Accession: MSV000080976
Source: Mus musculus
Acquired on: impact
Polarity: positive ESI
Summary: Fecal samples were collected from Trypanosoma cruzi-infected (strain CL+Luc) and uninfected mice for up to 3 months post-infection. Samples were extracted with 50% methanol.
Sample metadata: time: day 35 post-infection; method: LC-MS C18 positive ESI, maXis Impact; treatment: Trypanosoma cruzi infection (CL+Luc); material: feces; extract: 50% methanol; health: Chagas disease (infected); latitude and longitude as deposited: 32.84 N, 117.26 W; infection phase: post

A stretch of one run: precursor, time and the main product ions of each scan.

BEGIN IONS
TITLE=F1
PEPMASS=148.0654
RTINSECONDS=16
84.051 100
84.087 52
END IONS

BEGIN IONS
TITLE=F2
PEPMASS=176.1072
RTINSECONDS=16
70.072 100
84.049 6
86.068 7
87.050 15
98.065 27
105.011 6
112.081 6
113.075 45
114.058 7
116.076 8
119.021 10
128.111 8
130.099 10
138.964 6
143.023 6
155.028 5
159.080 11
173.038 5
END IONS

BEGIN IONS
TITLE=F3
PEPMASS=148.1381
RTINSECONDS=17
68.988 8
82.019 6
84.051 68
84.087 100
85.091 12
86.999 32
87.049 8
88.053 4
96.993 6
100.026 9
100.118 9
102.062 7
105.008 34
110.013 5
118.042 6
119.024 8
121.039 4
123.019 21
128.024 11
146.122 7
148.138 72
END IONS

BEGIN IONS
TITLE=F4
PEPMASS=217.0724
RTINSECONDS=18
84.087 23
84.966 58
101.014 47
119.024 69
126.978 30
129.009 59
131.023 35
135.004 19
137.034 19
142.039 26
143.026 20
144.989 29
147.018 53
149.018 15
153.015 22
160.052 16
161.035 24
162.998 100
163.999 16
172.983 16
190.992 45
200.978 18
END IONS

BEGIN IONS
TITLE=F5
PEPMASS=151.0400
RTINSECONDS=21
68.989 28
69.990 5
82.020 15
86.998 100
87.999 8
88.996 9
96.994 24
100.029 24
105.009 86
106.010 10
107.007 8
110.015 20
118.040 11
123.019 34
124.998 4
128.024 47
129.026 5
130.022 4
146.034 17
END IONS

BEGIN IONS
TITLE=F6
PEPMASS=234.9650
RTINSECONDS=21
84.966 55
98.981 78
101.015 19
113.014 19
116.990 25
119.025 19
126.977 30
131.024 23
135.003 25
144.988 36
147.017 21
153.013 18
158.932 23
162.999 100
164.000 27
164.996 35
172.984 18
190.993 71
192.989 25
200.978 37
218.987 71
220.984 23
END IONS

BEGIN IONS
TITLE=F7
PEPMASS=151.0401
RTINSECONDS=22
68.989 25
82.019 13
86.999 100
88.000 9
88.996 13
96.994 31
100.029 19
105.009 89
106.009 9
107.007 10
110.014 19
118.039 9
123.019 33
125.016 5
128.024 44
129.026 7
146.034 17
END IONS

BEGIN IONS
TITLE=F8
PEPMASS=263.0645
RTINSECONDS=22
98.981 15
101.014 18
119.024 17
122.076 20
129.008 25
131.023 13
135.003 12
143.023 17
144.988 18
147.019 32
154.972 20
155.023 29
161.034 14
162.998 49
171.017 14
172.983 23
173.034 33
182.967 17
185.035 15
190.993 80
200.977 32
218.988 100
END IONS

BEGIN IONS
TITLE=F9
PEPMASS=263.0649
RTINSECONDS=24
98.981 20
101.014 22
119.024 38
122.076 19
129.008 36
131.024 22
143.024 20
144.989 20
145.040 20
147.019 53
154.972 24
155.024 48
161.034 15
162.998 53
171.020 25
172.982 24
173.035 42
185.032 18
190.993 100
192.990 19
200.978 23
218.988 88
END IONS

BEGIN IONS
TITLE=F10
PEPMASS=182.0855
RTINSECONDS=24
77.046 7
91.060 100
92.062 8
95.054 39
97.974 7
105.049 12
107.055 14
109.070 9
113.014 13
119.054 78
120.985 8
123.049 52
131.024 18
136.080 87
137.083 6
138.969 8
147.051 8
149.034 14
154.993 6
157.005 11
171.029 8
173.001 8
END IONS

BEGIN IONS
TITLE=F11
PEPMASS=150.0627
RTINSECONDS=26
61.018 10
68.988 31
69.988 8
82.020 17
84.050 18
86.999 100
88.000 13
88.997 7
96.994 17
97.993 12
100.029 26
105.008 99
106.009 16
107.007 10
110.014 32
110.039 10
118.041 12
123.019 30
128.024 58
133.038 7
135.035 14
146.034 20
END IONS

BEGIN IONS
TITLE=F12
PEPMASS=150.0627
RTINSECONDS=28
66.027 11
68.989 35
69.989 10
82.019 19
84.050 17
86.998 84
87.998 8
88.996 8
96.994 21
100.030 23
105.009 100
106.007 10
107.005 6
110.014 27
110.041 8
111.016 6
123.019 50
124.019 10
128.024 38
129.021 8
135.034 8
146.034 21
END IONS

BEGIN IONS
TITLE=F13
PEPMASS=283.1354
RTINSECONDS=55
118.070 22
120.086 34
123.096 7
130.069 8
132.086 15
134.101 6
136.080 8
144.083 19
146.065 90
147.068 12
151.127 6
152.130 7
153.043 7
159.096 21
162.094 7
165.061 6
170.065 14
188.074 100
189.079 9
203.084 7
263.909 7
281.206 8
END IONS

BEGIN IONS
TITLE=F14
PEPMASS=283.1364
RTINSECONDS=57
84.087 10
118.071 16
120.087 28
123.094 4
130.071 10
130.092 5
132.084 11
134.103 7
136.075 7
142.067 8
144.086 19
146.064 100
147.067 7
153.043 5
157.082 10
159.097 21
160.080 10
170.066 14
188.075 71
235.183 5
236.186 7
263.906 12
END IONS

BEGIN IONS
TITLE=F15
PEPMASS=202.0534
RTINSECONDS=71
90.953 6
132.086 7
138.968 8
140.963 25
156.979 7
158.975 47
174.989 24
176.985 100
194.993 17
END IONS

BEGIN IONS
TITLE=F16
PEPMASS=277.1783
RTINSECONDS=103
84.965 8
100.081 15
118.091 17
136.081 17
169.939 7
183.913 4
198.933 14
213.925 5
216.946 19
234.955 100
235.955 18
236.952 8
248.940 4
252.964 19
END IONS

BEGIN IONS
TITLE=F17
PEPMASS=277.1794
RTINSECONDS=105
100.080 30
116.076 10
118.090 22
119.055 4
136.081 23
168.931 4
169.936 5
183.917 5
198.936 10
216.945 18
234.955 100
235.956 10
236.956 4
252.963 20
END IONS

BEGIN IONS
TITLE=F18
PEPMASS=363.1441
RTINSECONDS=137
86.041 12
150.061 6
232.110 7
260.105 31
261.116 5
278.116 37
304.096 100
305.101 17
337.206 6
338.917 8
END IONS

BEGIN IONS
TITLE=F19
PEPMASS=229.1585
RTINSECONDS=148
70.072 35
72.088 16
84.087 8
86.102 58
103.061 4
116.076 100
117.076 5
123.048 7
149.062 13
174.992 4
END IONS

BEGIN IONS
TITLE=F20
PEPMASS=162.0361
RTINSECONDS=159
79.059 5
89.044 30
91.059 7
105.055 5
106.070 8
107.054 11
115.049 4
116.054 100
117.058 8
133.057 10
134.064 31
143.042 10
144.049 65
145.055 4
END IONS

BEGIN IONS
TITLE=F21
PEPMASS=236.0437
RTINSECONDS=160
84.088 9
91.060 6
116.054 7
133.056 6
134.064 8
144.049 13
146.063 13
147.049 9
161.049 14
162.059 100
163.061 8
164.075 18
174.028 5
190.053 6
200.009 7
202.019 6
208.035 6
208.064 11
210.047 7
218.015 8
220.029 11
228.058 8
END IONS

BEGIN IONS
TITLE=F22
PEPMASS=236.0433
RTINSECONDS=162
116.055 6
134.064 10
144.049 17
146.065 10
148.045 5
161.052 6
162.059 100
163.064 8
164.077 7
190.051 4
192.037 7
202.022 13
210.047 9
220.033 14
228.058 7
END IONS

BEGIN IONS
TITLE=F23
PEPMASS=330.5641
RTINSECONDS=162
144.049 4
162.060 100
163.062 10
202.021 9
208.064 12
210.048 7
220.032 9
228.058 4
236.028 4
238.042 12
246.010 9
254.038 6
256.053 11
264.021 20
282.032 36
300.043 6
END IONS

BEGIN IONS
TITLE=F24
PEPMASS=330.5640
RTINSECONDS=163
144.049 4
162.060 100
163.063 10
192.037 4
202.021 7
208.064 14
210.048 7
220.032 11
228.058 5
238.042 15
246.012 8
254.036 7
256.053 12
264.022 20
282.032 39
300.042 6
END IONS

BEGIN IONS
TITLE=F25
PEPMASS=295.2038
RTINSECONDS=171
84.087 11
100.080 6
102.097 9
107.054 68
108.057 6
120.086 6
130.127 7
149.066 9
161.112 11
162.060 11
173.028 6
191.039 7
206.122 100
207.124 11
208.059 8
224.054 6
226.051 6
252.047 11
278.178 53
279.181 10
282.034 6
295.206 7
END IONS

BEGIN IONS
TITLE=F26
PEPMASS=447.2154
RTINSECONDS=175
117.040 4
145.034 31
146.036 5
175.045 7
177.059 100
178.062 14
311.095 5
359.119 5
END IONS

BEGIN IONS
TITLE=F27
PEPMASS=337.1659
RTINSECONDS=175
70.071 5
84.087 8
86.042 5
86.103 4
107.054 21
110.075 10
114.094 5
120.084 5
136.053 4
136.079 9
143.125 7
147.117 6
162.066 9
164.075 6
176.078 5
206.122 45
207.124 10
234.127 100
235.131 9
318.154 5
319.206 15
320.206 10
END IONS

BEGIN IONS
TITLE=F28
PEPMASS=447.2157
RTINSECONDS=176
72.088 4
86.102 6
98.067 5
116.076 5
130.092 7
136.081 6
145.034 38
146.064 5
147.049 4
162.062 4
175.044 11
177.059 100
178.062 13
201.129 6
215.105 4
251.142 7
252.146 4
311.094 8
445.214 5
END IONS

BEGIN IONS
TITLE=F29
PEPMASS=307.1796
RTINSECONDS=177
70.072 100
84.087 13
100.028 11
107.056 10
110.076 21
112.092 57
130.092 14
136.117 11
137.066 25
137.115 10
146.033 28
146.067 11
156.090 9
162.060 21
170.102 16
203.038 80
221.050 49
221.169 18
264.208 13
292.159 11
305.160 19
307.180 20
END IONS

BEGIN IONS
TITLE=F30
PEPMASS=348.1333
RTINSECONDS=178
84.087 6
86.101 6
116.077 5
120.049 6
129.107 8
132.050 54
133.054 8
146.066 5
150.059 5
162.060 5
176.074 9
216.112 7
235.089 5
244.112 32
245.116 8
248.144 18
249.125 5
303.189 6
329.115 11
330.122 100
331.126 11
348.134 88
END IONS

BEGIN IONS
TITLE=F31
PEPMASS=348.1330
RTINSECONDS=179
84.087 5
105.063 14
129.107 6
132.048 59
133.056 7
176.077 8
211.090 6
216.117 9
244.111 44
245.113 6
248.142 20
313.097 5
329.117 7
330.123 100
331.126 15
348.133 95
END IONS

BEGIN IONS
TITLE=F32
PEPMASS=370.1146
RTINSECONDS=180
84.086 34
110.077 30
126.097 15
128.074 9
130.091 32
131.094 12
137.076 20
176.087 14
179.122 100
180.126 33
194.094 12
262.196 24
263.178 9
263.199 18
324.192 19
330.127 11
348.131 11
350.211 36
351.215 46
367.233 17
368.237 32
370.115 50
END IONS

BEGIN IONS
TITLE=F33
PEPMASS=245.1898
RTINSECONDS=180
69.077 9
84.086 16
86.102 100
96.048 5
103.060 7
107.054 6
112.118 8
120.086 5
129.107 5
132.048 5
140.057 6
140.075 6
155.123 19
165.073 6
187.100 7
188.084 5
194.076 14
199.065 5
202.078 5
209.099 9
225.082 6
243.092 13
END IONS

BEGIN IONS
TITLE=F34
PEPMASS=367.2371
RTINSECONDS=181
84.087 22
86.102 8
110.075 13
121.070 10
126.095 9
130.091 15
132.049 7
136.079 14
176.086 8
179.122 91
180.125 11
182.086 12
194.099 9
262.195 24
304.205 19
308.198 10
330.122 20
348.135 16
349.220 8
350.211 100
351.214 21
367.237 42
END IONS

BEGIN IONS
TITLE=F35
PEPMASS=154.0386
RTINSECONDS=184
117.062 6
128.028 6
128.055 100
129.058 31
130.071 6
132.049 6
145.057 11
146.065 88
147.071 5
END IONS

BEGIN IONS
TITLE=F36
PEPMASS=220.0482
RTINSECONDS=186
84.087 6
107.055 10
120.087 5
128.055 40
129.059 7
130.070 12
132.048 14
144.049 6
146.065 100
147.069 9
156.060 8
162.060 23
184.011 21
186.027 7
192.070 6
202.022 38
204.038 6
END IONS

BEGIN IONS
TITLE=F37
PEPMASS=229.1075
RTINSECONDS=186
123.049 4
128.055 35
130.070 5
132.049 5
146.065 100
147.068 5
158.100 5
183.097 10
184.011 15
186.028 8
192.037 7
202.021 33
204.035 9
220.032 58
222.047 10
END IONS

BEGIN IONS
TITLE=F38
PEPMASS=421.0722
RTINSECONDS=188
84.085 10
120.086 8
130.090 8
146.064 20
162.060 10
202.024 8
204.037 10
220.034 10
222.047 8
230.017 17
238.042 17
240.057 17
248.026 58
258.189 12
266.037 100
267.041 17
275.219 18
276.199 49
284.045 14
321.219 26
339.230 53
421.072 9
END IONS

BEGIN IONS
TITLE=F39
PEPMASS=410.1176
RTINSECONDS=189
86.103 2
110.076 4
130.090 3
136.082 4
146.066 5
201.126 2
266.039 2
294.034 3
295.121 3
307.126 6
312.047 2
313.133 4
325.136 11
331.143 4
343.145 19
344.148 3
352.078 3
361.155 5
361.226 4
407.229 5
408.235 2
410.117 100
END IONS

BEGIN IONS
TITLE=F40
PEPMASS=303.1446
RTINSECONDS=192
84.087 12
86.100 8
130.071 12
130.091 6
132.086 36
133.087 9
142.069 10
144.087 7
145.106 7
146.065 11
159.097 100
160.099 15
170.066 13
184.090 12
186.107 18
196.175 8
214.103 8
231.125 82
232.126 7
238.040 10
245.139 8
303.144 67
END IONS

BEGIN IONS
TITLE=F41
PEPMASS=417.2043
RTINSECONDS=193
84.086 7
86.103 9
110.075 10
116.077 6
120.086 14
121.069 6
130.091 8
135.049 7
137.066 9
143.125 5
145.035 9
149.064 46
150.066 7
163.044 100
164.050 11
167.077 6
173.134 6
215.144 9
368.218 10
369.225 8
414.228 12
415.225 8
END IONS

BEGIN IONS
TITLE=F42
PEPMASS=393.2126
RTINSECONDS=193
70.070 10
72.087 7
84.086 7
86.103 9
110.076 8
120.084 12
129.108 6
130.073 6
130.088 8
136.081 8
146.064 13
147.120 7
148.007 6
159.094 7
216.093 26
229.081 6
240.092 18
241.146 6
268.088 7
279.142 7
300.112 22
393.212 100
END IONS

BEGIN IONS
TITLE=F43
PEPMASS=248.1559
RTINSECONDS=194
84.087 17
91.060 13
104.067 5
105.074 5
107.054 15
112.117 19
113.077 5
119.055 6
120.062 5
121.068 4
129.144 5
131.054 10
155.123 55
156.126 6
179.089 8
182.077 9
197.100 6
207.086 6
210.070 10
225.095 100
226.098 14
END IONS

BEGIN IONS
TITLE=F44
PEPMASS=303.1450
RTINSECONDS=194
84.087 7
107.056 7
110.075 6
116.076 11
121.070 5
130.070 15
132.086 33
136.080 5
142.069 5
144.086 7
144.143 5
146.065 7
159.096 100
160.099 13
164.077 5
170.065 13
231.125 44
232.129 6
238.036 5
240.162 7
285.127 5
303.145 32
END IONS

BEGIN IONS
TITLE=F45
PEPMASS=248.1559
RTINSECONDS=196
84.087 14
91.060 13
103.059 7
104.065 4
107.053 14
112.117 32
113.076 14
119.054 8
120.062 6
129.144 5
131.054 12
155.122 57
179.090 9
182.077 7
207.084 7
210.071 18
211.077 5
212.180 5
225.095 100
226.099 16
END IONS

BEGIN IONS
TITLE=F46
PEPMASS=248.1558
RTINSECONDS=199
84.087 16
91.060 11
103.059 10
104.067 5
107.054 13
112.117 25
113.076 16
119.053 7
120.062 10
131.054 13
155.123 71
163.042 5
179.089 7
181.068 4
182.076 10
197.100 6
207.085 8
210.072 16
211.078 8
223.031 5
225.095 100
226.098 13
END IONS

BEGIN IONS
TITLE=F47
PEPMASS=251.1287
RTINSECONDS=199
84.087 33
91.060 20
107.054 42
112.117 40
113.077 18
113.120 17
120.060 21
131.054 19
155.123 100
156.126 42
177.028 14
179.090 14
182.075 16
187.010 16
205.020 50
209.042 21
210.070 20
211.076 16
223.031 61
225.094 91
226.097 85
241.040 55
END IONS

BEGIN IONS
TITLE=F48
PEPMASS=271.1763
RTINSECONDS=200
84.087 16
107.054 100
108.056 5
112.117 42
113.076 14
121.070 9
129.144 6
133.071 7
134.077 7
135.049 20
148.056 8
150.072 56
151.077 9
155.122 59
163.080 24
164.084 5
165.096 22
191.074 44
192.080 5
206.120 12
212.179 5
229.206 5
END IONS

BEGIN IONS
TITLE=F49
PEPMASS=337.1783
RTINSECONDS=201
105.074 14
107.054 10
110.075 6
119.081 6
120.087 8
123.047 6
124.082 9
130.070 5
132.086 73
133.088 8
136.080 7
138.096 34
144.106 6
162.061 8
163.088 6
175.125 6
178.091 100
179.095 7
196.100 21
197.110 6
200.097 10
287.118 5
END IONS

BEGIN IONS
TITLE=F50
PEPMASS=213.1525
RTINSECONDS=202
79.060 19
81.076 5
91.060 11
93.076 35
97.070 4
105.050 8
107.091 21
133.106 14
135.121 100
136.124 7
149.137 5
END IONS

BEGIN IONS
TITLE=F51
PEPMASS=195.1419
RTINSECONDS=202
79.061 10
91.060 13
93.075 26
95.053 5
105.049 10
105.075 7
107.054 6
107.091 12
133.106 13
135.046 6
135.121 100
136.125 11
174.979 4
END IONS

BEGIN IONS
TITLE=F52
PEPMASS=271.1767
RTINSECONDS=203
84.087 25
105.075 13
107.054 100
110.075 10
112.116 31
113.076 23
120.063 7
121.072 7
122.077 6
129.143 8
133.104 9
134.078 7
135.049 10
137.102 6
148.054 10
150.072 53
151.075 12
155.123 71
163.081 17
165.096 22
191.074 38
206.122 9
END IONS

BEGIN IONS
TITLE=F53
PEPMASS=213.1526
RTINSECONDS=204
79.061 23
83.054 6
84.964 5
91.058 11
93.076 27
97.070 6
105.050 8
105.077 8
107.055 4
107.090 16
109.070 6
121.071 5
121.107 5
133.106 20
135.122 100
136.125 9
139.081 6
149.137 7
151.113 5
END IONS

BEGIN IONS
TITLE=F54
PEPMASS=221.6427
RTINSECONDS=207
72.087 5
107.054 100
108.058 7
116.055 5
134.064 9
144.049 14
148.043 8
162.060 79
163.063 8
206.121 20
END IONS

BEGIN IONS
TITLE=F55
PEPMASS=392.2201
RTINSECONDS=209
86.102 24
88.083 7
98.102 76
110.077 5
120.085 17
132.086 6
142.129 8
155.123 17
166.090 7
171.154 44
181.138 6
199.148 100
200.152 10
319.176 39
320.178 4
END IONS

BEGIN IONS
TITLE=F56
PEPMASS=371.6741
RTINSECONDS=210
70.072 20
84.050 10
86.103 9
110.077 75
111.060 12
120.086 30
121.049 12
127.037 8
139.055 13
142.038 14
153.070 47
154.069 7
170.032 6
170.097 12
171.027 15
181.065 18
181.102 8
217.137 100
218.141 15
232.079 8
233.169 8
245.133 37
END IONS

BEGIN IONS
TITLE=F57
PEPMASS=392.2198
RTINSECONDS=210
70.072 5
86.067 8
86.102 17
88.082 13
98.102 64
99.104 9
110.076 6
120.086 11
130.071 4
136.080 6
142.128 7
155.124 15
166.090 6
171.153 36
181.137 4
199.149 84
200.152 11
235.121 5
319.175 100
320.179 17
END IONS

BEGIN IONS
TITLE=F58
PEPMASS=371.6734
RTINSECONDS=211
70.072 25
83.067 7
84.051 13
86.102 9
110.076 100
111.061 17
111.079 8
120.086 26
121.048 16
139.055 12
142.037 12
153.070 56
154.068 8
170.098 15
171.027 13
181.065 14
181.102 7
217.137 85
218.140 11
232.078 7
233.168 8
245.132 41
END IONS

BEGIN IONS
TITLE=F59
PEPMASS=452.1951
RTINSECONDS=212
86.102 4
110.077 5
120.086 6
148.009 3
157.088 4
157.993 9
174.023 3
180.106 5
188.039 10
206.122 4
215.129 11
239.178 8
255.160 3
260.058 14
273.171 22
299.186 59
300.187 6
318.103 5
376.141 6
412.111 4
434.183 4
452.194 100
END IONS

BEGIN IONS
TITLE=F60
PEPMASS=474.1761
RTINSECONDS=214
72.087 2
107.054 4
137.065 10
179.075 3
205.138 4
206.122 54
207.124 6
235.148 4
236.132 23
237.135 4
250.147 8
276.211 3
277.195 6
294.220 4
306.221 5
307.207 5
324.230 4
455.256 21
456.258 6
472.155 3
472.282 39
474.177 100
END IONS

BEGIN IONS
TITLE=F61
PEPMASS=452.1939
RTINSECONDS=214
86.104 8
110.075 7
120.086 7
126.097 32
144.107 11
157.991 13
180.106 22
188.040 9
211.184 6
215.128 8
239.179 100
240.182 14
260.063 12
267.174 13
273.169 19
299.187 67
300.190 10
303.175 6
376.141 6
409.194 7
427.204 10
452.194 98
END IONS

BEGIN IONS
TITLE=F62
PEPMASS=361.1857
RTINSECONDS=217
120.087 4
289.165 100
290.168 13
361.187 68
END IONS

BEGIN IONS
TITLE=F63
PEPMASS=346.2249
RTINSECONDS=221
70.070 9
84.087 13
85.034 73
97.107 9
105.074 10
119.090 13
121.107 13
129.077 9
137.066 14
139.115 24
144.106 19
157.127 12
175.080 10
191.062 9
241.146 100
242.129 11
249.102 9
283.110 12
288.134 10
327.110 10
344.208 12
346.223 62
END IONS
